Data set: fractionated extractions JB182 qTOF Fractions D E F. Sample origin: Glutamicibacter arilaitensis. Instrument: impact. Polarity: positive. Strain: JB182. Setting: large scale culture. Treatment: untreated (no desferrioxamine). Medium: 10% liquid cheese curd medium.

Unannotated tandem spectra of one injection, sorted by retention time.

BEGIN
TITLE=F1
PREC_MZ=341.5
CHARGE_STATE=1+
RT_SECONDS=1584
#mz	Relative %
323.1	34.9
322.0	18.9
307.5	5.3
303.3	13.6
285.3	65.3
268.1	20.4
267.1	100.0
257.1	24.9
240.5	8.4
209.3	5.8
END

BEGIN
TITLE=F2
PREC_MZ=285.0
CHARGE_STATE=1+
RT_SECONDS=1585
#mz	Relative %
267.2	27.7
265.3	100.0
254.1	23.1
248.3	28.3
247.6	18.8
247.2	57.9
243.2	22.7
240.1	39.5
215.2	42.3
205.2	31.4
END

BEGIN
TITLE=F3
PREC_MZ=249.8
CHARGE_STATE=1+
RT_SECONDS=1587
#mz	Relative %
232.9	18.8
232.1	5.0
231.1	100.0
229.9	9.4
220.2	6.3
213.1	11.2
212.1	19.5
207.1	3.0
206.1	13.9
202.0	21.3
END

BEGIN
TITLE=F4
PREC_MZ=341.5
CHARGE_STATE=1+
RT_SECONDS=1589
#mz	Relative %
306.3	22.0
304.2	42.5
303.3	25.6
285.4	100.0
267.2	79.3
255.2	45.6
247.2	36.3
229.2	47.9
202.0	13.9
201.2	17.4
END

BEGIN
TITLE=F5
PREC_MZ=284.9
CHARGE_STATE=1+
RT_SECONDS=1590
#mz	Relative %
285.3	29.2
267.3	33.8
265.2	100.0
247.2	43.6
240.4	42.3
229.3	39.9
220.0	35.9
215.2	56.2
205.0	26.5
201.1	28.9
END

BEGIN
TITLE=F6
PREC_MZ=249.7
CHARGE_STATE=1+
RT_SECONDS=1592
#mz	Relative %
232.0	18.3
231.1	100.0
221.0	15.8
215.1	55.9
213.2	18.5
210.0	16.9
208.1	51.4
205.9	55.8
205.0	21.9
202.9	15.4
END

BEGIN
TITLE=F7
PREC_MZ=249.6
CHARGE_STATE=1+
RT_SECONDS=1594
#mz	Relative %
250.0	15.9
233.1	15.8
232.2	12.9
231.1	100.0
230.2	7.6
221.0	11.6
220.1	8.9
207.1	8.0
204.2	21.5
203.2	33.5
END

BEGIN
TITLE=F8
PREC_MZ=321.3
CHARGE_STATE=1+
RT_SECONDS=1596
#mz	Relative %
321.4	11.6
321.1	100.0
319.8	26.5
303.4	68.7
288.2	19.8
253.0	7.2
249.2	58.7
245.1	18.7
228.1	22.8
221.3	10.1
END

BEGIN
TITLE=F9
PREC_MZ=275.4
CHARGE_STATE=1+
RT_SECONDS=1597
#mz	Relative %
257.2	86.9
256.0	54.4
255.2	55.7
245.2	57.0
231.2	44.0
230.8	71.1
229.1	55.2
225.8	49.7
214.4	72.6
202.2	100.0
END

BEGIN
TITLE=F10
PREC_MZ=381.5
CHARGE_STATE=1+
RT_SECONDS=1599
#mz	Relative %
365.8	18.4
365.1	20.9
364.0	31.5
363.2	100.0
361.4	24.8
359.2	79.6
353.2	15.5
345.2	62.8
343.8	18.5
271.1	34.3
END

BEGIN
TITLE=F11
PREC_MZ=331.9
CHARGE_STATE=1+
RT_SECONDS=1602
#mz	Relative %
332.3	19.6
315.6	10.0
314.8	6.5
314.5	23.9
313.9	17.2
313.2	100.0
295.3	12.6
294.5	4.6
269.1	4.0
268.3	4.3
END

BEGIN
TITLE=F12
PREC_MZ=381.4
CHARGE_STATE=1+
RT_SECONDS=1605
#mz	Relative %
365.2	21.8
364.3	87.2
363.2	100.0
361.9	36.3
360.0	14.1
327.3	21.5
305.1	14.1
292.2	78.5
225.1	15.1
221.2	34.3
END
